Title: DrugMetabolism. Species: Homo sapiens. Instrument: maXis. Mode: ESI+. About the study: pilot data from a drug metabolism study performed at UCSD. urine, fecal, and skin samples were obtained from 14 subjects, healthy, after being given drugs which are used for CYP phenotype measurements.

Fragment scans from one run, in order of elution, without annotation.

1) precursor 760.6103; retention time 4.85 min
184.0739 | 100; 207.1455 | 6; 242.8618 | 8
342.8157 | 6; 353.1647 | 6; 443.8589 | 6
462.7170 | 6; 479.1981 | 6; 504.3392 | 6
528.5587 | 7; 543.6262 | 7; 552.4962 | 6
591.9573 | 6; 656.7097 | 6; 677.0092 | 6
681.0561 | 6; 704.8325 | 6; 757.6264 | 10

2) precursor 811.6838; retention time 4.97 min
158.9687 | 9; 184.0744 | 100; 185.0786 | 19
242.8458 | 5; 502.3269 | 6; 523.2794 | 6
538.8863 | 8; 544.9583 | 7; 624.5684 | 7
625.5139 | 6; 626.5456 | 7; 748.5820 | 7
749.5091 | 8; 750.5118 | 10; 752.4742 | 6
807.5805 | 5; 808.5814 | 39; 809.5861 | 29

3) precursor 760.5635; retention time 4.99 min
184.0751 | 100; 385.1774 | 2; 667.0599 | 2
714.2083 | 2; 758.5670 | 3

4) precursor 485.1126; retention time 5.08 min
196.8576 | 7; 236.9221 | 9; 250.7989 | 6
268.7801 | 7; 354.9218 | 9; 359.2839 | 13
366.8766 | 5; 375.0857 | 7; 417.8059 | 7
427.0006 | 11; 443.7875 | 7; 461.3228 | 7
485.1155 | 100

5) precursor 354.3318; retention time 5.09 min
75.0285 | 9; 77.0077 | 27; 99.0627 | 9
107.0537 | 19; 117.0719 | 11; 125.1332 | 8
131.0909 | 15; 153.1610 | 10; 216.9145 | 6
230.8709 | 7; 250.9453 | 6; 251.8331 | 6
295.2804 | 19; 310.8507 | 8; 312.2802 | 8
313.2971 | 36; 331.3038 | 100; 332.3017 | 18

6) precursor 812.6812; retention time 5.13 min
153.0292 | 2; 184.0740 | 100; 184.1115 | 3
185.0759 | 6; 272.9692 | 3; 292.7733 | 3
422.2870 | 3; 487.2778 | 3; 506.3585 | 3
625.5143 | 6; 626.5252 | 3; 750.5102 | 3
758.5779 | 2; 779.0862 | 3; 808.5765 | 12
809.5927 | 11; 810.5203 | 3; 810.6021 | 13

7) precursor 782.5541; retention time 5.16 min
184.0739 | 100; 185.0762 | 3; 782.5621 | 3

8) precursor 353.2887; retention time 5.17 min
89.0423 | 5; 99.0483 | 5; 117.0742 | 5
131.0881 | 12; 147.0870 | 11; 151.1540 | 7
163.1148 | 6; 293.2646 | 11; 303.3043 | 6
313.2399 | 5; 313.2952 | 25; 314.2851 | 7
314.3064 | 8; 331.3067 | 100; 332.3103 | 10
333.3041 | 5; 349.3018 | 7; 353.2860 | 15

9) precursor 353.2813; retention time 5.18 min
82.9467 | 8; 89.0441 | 7; 101.0457 | 7
115.0576 | 7; 121.0664 | 15; 131.0916 | 11
145.1085 | 14; 159.9694 | 8; 267.2536 | 8
275.2351 | 7; 311.2913 | 9; 313.2942 | 24
329.2994 | 8; 331.3015 | 100; 332.3005 | 14
338.3335 | 10; 349.3186 | 12; 351.2166 | 8

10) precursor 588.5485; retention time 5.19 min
184.0794 | 18; 185.1462 | 18; 289.1561 | 14
341.1949 | 19; 343.1850 | 14; 347.9690 | 16
368.7891 | 13; 374.8978 | 11; 403.7344 | 17
435.3035 | 12; 460.7365 | 11; 500.2593 | 20
530.9084 | 13; 544.1677 | 11; 585.4737 | 20
585.5647 | 13; 586.0919 | 16; 588.5493 | 100

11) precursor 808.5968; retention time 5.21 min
146.9833 | 6; 184.0752 | 100; 247.0923 | 3
290.9409 | 3; 300.8031 | 4; 353.2675 | 3
410.8083 | 4; 556.5392 | 3; 603.5262 | 8
625.5139 | 7; 626.5146 | 7; 627.5211 | 3
647.7686 | 3; 748.5613 | 4; 749.4993 | 7
751.4769 | 4; 752.5240 | 3; 776.0028 | 3

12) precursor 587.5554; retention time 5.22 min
175.0355 | 5; 184.8850 | 6; 189.0018 | 8
242.0123 | 4; 260.9756 | 4; 297.2870 | 8
299.1404 | 7; 352.0977 | 5; 353.1399 | 9
402.8490 | 5; 406.0348 | 4; 420.2962 | 9
486.1398 | 6; 507.3620 | 7; 526.8193 | 4
557.9913 | 4; 587.5525 | 100

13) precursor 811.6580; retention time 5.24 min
125.0014 | 4; 146.9828 | 10; 151.1041 | 3
184.0749 | 100; 185.0767 | 3; 449.4355 | 3
459.7623 | 3; 603.5289 | 3; 625.5193 | 13
626.5153 | 4; 627.5232 | 5; 749.5074 | 5
750.5211 | 6; 752.5413 | 3; 807.9463 | 3
808.5839 | 39; 809.5886 | 23; 809.6285 | 15

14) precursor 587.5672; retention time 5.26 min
135.9782 | 74; 136.0501 | 84; 235.0570 | 84
256.8747 | 53; 290.9346 | 58; 333.1015 | 70
338.1634 | 60; 342.8695 | 67; 374.2084 | 72
425.8096 | 70; 456.2494 | 60; 480.8349 | 67
502.3141 | 65; 502.8281 | 74; 506.2479 | 42
516.6758 | 100; 545.3837 | 60; 586.0358 | 40

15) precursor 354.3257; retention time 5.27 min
82.0778 | 7; 93.0389 | 11; 99.0631 | 13
117.0740 | 10; 131.0912 | 11; 147.0876 | 12
149.1028 | 20; 193.8327 | 7; 295.2796 | 13
313.2929 | 47; 314.2964 | 15; 331.3037 | 100
332.3057 | 20; 337.3287 | 7; 338.3491 | 7
349.3112 | 8; 350.2787 | 10; 350.3145 | 9

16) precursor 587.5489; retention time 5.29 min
151.0043 | 9; 205.1127 | 9; 267.0006 | 7
280.8461 | 6; 310.3308 | 9; 311.2908 | 8
353.2416 | 6; 382.8542 | 6; 394.7582 | 10
455.3542 | 10; 503.0074 | 6; 504.3464 | 13
506.3597 | 18; 556.2561 | 10; 584.3970 | 8
585.3748 | 8; 585.5106 | 8; 587.5546 | 100

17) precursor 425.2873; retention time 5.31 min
80.9494 | 6; 129.0565 | 5; 184.0356 | 7
184.9501 | 5; 196.8637 | 5; 211.0900 | 5
238.7365 | 4; 274.2560 | 5; 280.2408 | 8
288.8326 | 5; 295.1582 | 5; 359.1822 | 7
361.2104 | 4; 383.0432 | 4; 400.8464 | 8
423.2322 | 5; 423.2718 | 6; 425.2874 | 100

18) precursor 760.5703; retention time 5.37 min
184.0493 | 3; 184.0745 | 100; 185.0766 | 9

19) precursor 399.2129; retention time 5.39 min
80.9501 | 11; 107.0495 | 12; 121.0470 | 13
186.9719 | 7; 199.0696 | 10; 207.0948 | 6
215.8861 | 7; 287.9441 | 8; 315.8155 | 6
331.3162 | 6; 337.9916 | 7; 341.2605 | 10
368.2651 | 12; 384.3273 | 15; 397.1762 | 7
397.3214 | 7; 397.3792 | 7; 399.2139 | 100

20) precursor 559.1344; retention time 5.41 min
198.1022 | 10; 208.0278 | 9; 226.9864 | 7
267.2744 | 9; 296.8578 | 10; 356.2744 | 12
357.0716 | 14; 374.2677 | 12; 391.1793 | 9
417.1796 | 11; 427.1988 | 8; 434.7157 | 10
451.2334 | 9; 530.7526 | 10; 540.2181 | 10
543.2541 | 9; 556.5273 | 13; 559.1331 | 100

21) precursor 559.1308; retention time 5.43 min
125.0273 | 3; 184.8897 | 3; 189.0110 | 3
220.8568 | 3; 299.0774 | 3; 301.0624 | 3
302.0611 | 3; 313.8827 | 2; 356.0675 | 4
357.0702 | 7; 358.0697 | 4; 371.2273 | 3
373.0928 | 5; 374.1260 | 3; 384.3365 | 3
429.0540 | 3; 433.1008 | 3; 559.1313 | 100

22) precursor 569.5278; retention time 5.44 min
80.9499 | 6; 148.0863 | 6; 251.9617 | 5
282.2738 | 10; 283.2807 | 11; 300.3194 | 5
317.2496 | 6; 328.3300 | 8; 331.3051 | 7
350.3246 | 6; 550.5740 | 6; 551.5261 | 9
552.5211 | 6; 566.5712 | 15; 566.6258 | 8
567.2711 | 7; 567.6055 | 6; 569.5341 | 100

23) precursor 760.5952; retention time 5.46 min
166.0679 | 2; 184.0742 | 100; 185.0773 | 7
186.0799 | 3; 445.3080 | 2; 577.5200 | 2
758.5594 | 4; 760.5901 | 31

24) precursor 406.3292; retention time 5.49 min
80.9523 | 8; 168.9850 | 8; 184.0770 | 13
209.1153 | 8; 248.1195 | 8; 249.1012 | 7
266.0323 | 7; 277.1790 | 11; 334.7710 | 7
335.8085 | 7; 338.8525 | 6; 345.2048 | 10
360.3242 | 26; 360.7779 | 10; 404.3083 | 10
406.3261 | 100

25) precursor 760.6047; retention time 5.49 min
184.0745 | 100; 185.0795 | 9; 758.5651 | 4

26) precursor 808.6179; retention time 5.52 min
125.0004 | 2; 146.9819 | 8; 184.0733 | 100
185.0775 | 3; 603.5349 | 5; 625.5213 | 8
626.5122 | 4; 627.5277 | 4; 749.5152 | 7
750.5156 | 7; 750.5688 | 3; 751.5205 | 3
806.5806 | 3

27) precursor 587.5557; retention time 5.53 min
183.0627 | 4; 188.9951 | 4; 229.9274 | 3
258.0031 | 3; 268.1531 | 3; 337.1677 | 4
378.2191 | 3; 401.1393 | 5; 416.0145 | 3
489.3558 | 3; 494.7348 | 3; 502.3224 | 5
514.8328 | 4; 519.2449 | 3; 545.1826 | 3
566.8431 | 3; 585.4213 | 3; 587.5475 | 100

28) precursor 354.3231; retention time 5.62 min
97.1060 | 10; 99.0653 | 28; 100.0631 | 11
113.0811 | 18; 115.0578 | 18; 127.0946 | 18
131.0926 | 10; 147.0824 | 19; 173.1353 | 10
194.1463 | 10; 295.2716 | 15; 313.1674 | 9
313.2928 | 33; 315.2884 | 9; 331.3002 | 100
332.2976 | 10; 338.2610 | 14; 349.3158 | 11

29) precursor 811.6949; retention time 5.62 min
79.0987 | 3; 85.1044 | 3; 146.9826 | 15
184.0735 | 100; 185.0788 | 4; 465.2383 | 4
506.3021 | 3; 597.1201 | 3; 625.5171 | 4
626.5211 | 4; 627.5366 | 5; 749.5112 | 8
750.5164 | 7; 751.4984 | 3; 751.5616 | 3
752.5217 | 3; 808.5834 | 39; 809.5896 | 15

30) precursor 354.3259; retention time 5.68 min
75.0290 | 8; 77.0056 | 12; 77.0284 | 9
80.9502 | 8; 85.0484 | 9; 103.0578 | 9
107.0526 | 8; 113.0797 | 7; 131.0854 | 7
135.0873 | 7; 209.0772 | 7; 232.8967 | 8
295.2738 | 14; 298.8059 | 7; 313.2923 | 37
331.3061 | 100; 332.3113 | 22; 333.3059 | 13

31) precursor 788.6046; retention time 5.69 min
184.0742 | 100; 185.0777 | 6; 785.6530 | 2
786.6013 | 51; 788.6136 | 13

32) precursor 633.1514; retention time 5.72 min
159.0397 | 9; 190.9974 | 10; 225.0656 | 12
232.0953 | 9; 235.1195 | 9; 253.1070 | 12
281.0515 | 11; 282.8138 | 10; 298.0979 | 11
301.0563 | 11; 306.9276 | 10; 329.1153 | 12
336.7783 | 10; 397.7637 | 15; 421.3467 | 12
614.4391 | 10; 625.3686 | 10; 633.1487 | 100

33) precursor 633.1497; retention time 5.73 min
223.0718 | 3; 267.9779 | 2; 297.0811 | 2
299.0598 | 2; 301.0627 | 3; 326.2570 | 3
355.0784 | 3; 356.0651 | 4; 357.0695 | 9
361.0297 | 4; 371.1032 | 5; 372.1042 | 8
373.0974 | 4; 374.1127 | 2; 433.1282 | 2
447.1220 | 4; 568.2957 | 2; 633.1522 | 100

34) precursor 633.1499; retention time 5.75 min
167.0588 | 6; 223.0635 | 10; 224.0667 | 5
236.1374 | 3; 268.0031 | 2; 283.0478 | 6
342.7757 | 3; 356.0665 | 3; 357.0769 | 8
358.0846 | 4; 371.1062 | 3; 372.1013 | 8
373.0977 | 6; 430.1143 | 4; 431.0802 | 2
447.1223 | 4; 557.4276 | 3; 633.1476 | 100

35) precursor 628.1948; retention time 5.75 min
223.0629 | 60; 224.0694 | 11; 225.0466 | 7
266.9912 | 11; 281.0501 | 11; 285.0081 | 37
298.0815 | 11; 299.0658 | 14; 355.0692 | 71
356.0718 | 45; 357.0676 | 24; 371.1030 | 100
372.0975 | 27; 373.1011 | 33; 374.0978 | 12
429.0921 | 8; 430.0916 | 7; 445.1246 | 29

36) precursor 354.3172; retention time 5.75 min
75.0305 | 9; 77.0070 | 22; 99.0655 | 10
113.0769 | 9; 127.0905 | 11; 131.0889 | 15
141.1141 | 11; 147.0795 | 11; 235.2383 | 10
254.8622 | 9; 255.2848 | 9; 259.2068 | 9
285.2616 | 11; 295.2972 | 15; 313.2976 | 15
331.3013 | 100; 332.3032 | 18; 350.3174 | 14

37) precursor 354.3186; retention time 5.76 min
77.0083 | 14; 99.0637 | 13; 101.0440 | 8
103.0586 | 9; 113.0815 | 14; 117.0710 | 10
129.0732 | 6; 131.0911 | 11; 169.0918 | 7
225.1991 | 7; 295.2889 | 21; 307.1516 | 6
313.2940 | 14; 314.2908 | 13; 331.3065 | 100
332.3019 | 17; 349.3217 | 12; 354.3198 | 16

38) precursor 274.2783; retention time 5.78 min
147.0797 | 8; 212.2403 | 9; 238.9923 | 11
272.0594 | 7; 274.2765 | 100

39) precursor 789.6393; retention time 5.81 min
184.0741 | 100; 185.0767 | 5; 786.6003 | 31
787.6055 | 24

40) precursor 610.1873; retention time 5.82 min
206.1323 | 11; 221.0819 | 15; 256.8197 | 11
269.1361 | 11; 297.0019 | 11; 355.0710 | 100
356.0700 | 34; 357.0698 | 17; 358.0612 | 22
388.1110 | 11; 407.2072 | 11; 408.8933 | 10
439.8074 | 13; 511.4214 | 11; 586.6531 | 15
591.1595 | 10; 607.5533 | 14; 608.5794 | 15

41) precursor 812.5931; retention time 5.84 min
146.9825 | 6; 162.1455 | 2; 184.0742 | 100
185.0738 | 4; 472.3302 | 2; 604.5431 | 3
625.5223 | 2; 627.5310 | 3; 749.5190 | 4
751.5114 | 3; 808.5797 | 16; 809.5720 | 14
810.5893 | 12

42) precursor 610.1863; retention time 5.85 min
150.9709 | 11; 158.9625 | 12; 167.0556 | 18
240.0923 | 12; 242.8437 | 11; 243.0373 | 19
299.0638 | 12; 355.0685 | 100; 356.0681 | 13
369.1320 | 10; 415.0432 | 17; 427.7462 | 10
538.7704 | 10; 563.9960 | 13; 573.3977 | 14
607.5062 | 15; 607.5781 | 24; 610.1807 | 43

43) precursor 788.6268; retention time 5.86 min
184.0743 | 100; 185.0792 | 5; 785.6495 | 2
786.6002 | 46

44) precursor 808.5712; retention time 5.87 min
146.9839 | 18; 184.0741 | 100; 185.0735 | 7
219.2138 | 3; 362.1807 | 4; 403.3242 | 3
493.4594 | 4; 506.2264 | 3; 603.5303 | 10
604.5446 | 5; 625.5215 | 8; 626.5163 | 6
627.5348 | 7; 725.6254 | 3; 749.5071 | 14
750.5122 | 10; 751.5269 | 6; 752.5604 | 4

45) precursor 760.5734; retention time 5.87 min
123.0482 | 2; 125.0021 | 2; 171.9483 | 2
184.0728 | 100; 185.0806 | 3; 420.3171 | 2
647.5526 | 3; 687.6529 | 2; 691.7301 | 2
739.5436 | 2; 760.5823 | 27

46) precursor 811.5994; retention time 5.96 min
86.0966 | 4; 146.9815 | 12; 184.0750 | 100
185.0738 | 4; 603.5323 | 4; 604.5385 | 3
625.5236 | 12; 626.5068 | 7; 627.4879 | 4
627.5321 | 6; 647.5573 | 3; 749.5120 | 8
750.5076 | 7; 751.5303 | 7; 779.2783 | 2
808.5820 | 49; 809.5880 | 27; 811.6038 | 13

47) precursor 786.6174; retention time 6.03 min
125.0027 | 2; 184.0742 | 100; 185.0775 | 4
186.0781 | 3

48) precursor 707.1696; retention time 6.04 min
134.0212 | 5; 140.0720 | 4; 207.0293 | 4
207.9063 | 5; 239.0943 | 5; 266.9983 | 5
299.0633 | 7; 357.0504 | 5; 373.1019 | 12
374.0830 | 8; 430.0895 | 8; 431.1001 | 8
607.4967 | 5; 648.5502 | 8; 663.0029 | 5
671.1871 | 5; 705.5011 | 8; 707.1707 | 100

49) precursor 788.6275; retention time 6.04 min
184.0743 | 100; 185.0771 | 7; 786.5996 | 30

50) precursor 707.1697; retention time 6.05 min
80.9488 | 2; 82.9463 | 3; 224.0764 | 2
225.0673 | 2; 265.0122 | 2; 299.0601 | 3
300.0538 | 2; 346.7890 | 2; 355.0594 | 3
357.0702 | 2; 430.0976 | 2; 431.1031 | 2
446.1146 | 2; 447.1200 | 3; 506.1008 | 3
565.0569 | 2; 705.5164 | 2; 707.1696 | 100

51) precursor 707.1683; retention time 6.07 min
80.9490 | 2; 82.9481 | 3; 216.9232 | 1
223.0668 | 2; 224.0731 | 2; 269.0038 | 2
297.0832 | 2; 355.0787 | 2; 356.0750 | 2
357.0654 | 2; 360.0340 | 2; 361.0254 | 2
371.1103 | 2; 372.0967 | 2; 373.0952 | 3
431.0796 | 2; 431.1127 | 2; 707.1697 | 100

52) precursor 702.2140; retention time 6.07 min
223.0639 | 35; 225.0394 | 13; 266.9989 | 15
281.0535 | 33; 297.0874 | 21; 300.0658 | 13
342.0181 | 14; 355.0689 | 61; 356.0691 | 26
359.0318 | 21; 371.1007 | 100; 372.0966 | 14
373.0985 | 14; 429.0905 | 11; 430.0923 | 27
445.1194 | 44; 446.1174 | 38; 559.5224 | 16

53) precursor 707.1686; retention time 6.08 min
80.9500 | 12; 209.0307 | 4; 218.9016 | 4
223.0656 | 5; 224.0714 | 4; 291.1921 | 4
356.0676 | 4; 372.1081 | 6; 422.9947 | 4
447.1247 | 7; 448.1253 | 6; 494.7188 | 6
588.0236 | 5; 667.3748 | 4; 703.5754 | 6
705.4998 | 5; 705.5449 | 4; 707.1693 | 100

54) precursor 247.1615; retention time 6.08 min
98.9871 | 6; 124.0863 | 100; 125.0901 | 10
126.9660 | 5; 148.0883 | 14; 165.1158 | 15
176.0545 | 4; 207.1401 | 4; 228.2289 | 4

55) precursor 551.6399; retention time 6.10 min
219.1744 | 6; 221.0875 | 7; 238.9096 | 9
280.2539 | 12; 281.3020 | 6; 282.2768 | 9
295.2730 | 12; 296.2603 | 22; 298.3412 | 8
313.2777 | 8; 352.8640 | 6; 372.7328 | 6
385.1052 | 11; 400.7349 | 8; 465.2304 | 9
509.0641 | 9; 527.6652 | 6; 551.6334 | 100

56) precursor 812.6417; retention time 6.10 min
124.9990 | 5; 146.9792 | 4; 184.0745 | 100
185.0789 | 11; 429.2931 | 3; 603.5505 | 4
625.5084 | 5; 626.5207 | 5; 627.5241 | 13
647.5690 | 6; 648.5569 | 4; 750.5043 | 6
751.5037 | 5; 769.0069 | 3; 807.8210 | 3
808.5784 | 22; 809.5958 | 13; 810.6010 | 17

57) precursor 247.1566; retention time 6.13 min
76.0909 | 7; 124.0912 | 100; 125.0942 | 12
148.0892 | 4; 165.1128 | 20; 189.0115 | 4
189.1108 | 6; 206.1423 | 16; 230.2525 | 12

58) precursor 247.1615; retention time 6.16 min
80.9485 | 4; 124.0623 | 4; 124.0880 | 100
125.0928 | 10; 143.9676 | 2; 148.0879 | 5
165.1129 | 6; 199.9896 | 4; 206.1384 | 13

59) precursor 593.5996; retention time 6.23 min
165.0861 | 11; 206.8948 | 20; 256.8227 | 11
282.2841 | 11; 309.3301 | 14; 310.3117 | 63
311.3129 | 18; 325.9066 | 11; 327.3375 | 32
328.3420 | 10; 331.8798 | 10; 343.9994 | 14
384.7508 | 11; 512.1095 | 12; 551.0126 | 12
553.3481 | 16; 576.4092 | 12; 593.6027 | 100

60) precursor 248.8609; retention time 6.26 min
80.9487 | 9; 90.9774 | 10; 124.0872 | 100
125.0955 | 11; 126.0410 | 5; 143.9146 | 8
180.0821 | 13; 207.1459 | 9; 208.1551 | 10
221.9177 | 8; 247.1631 | 8
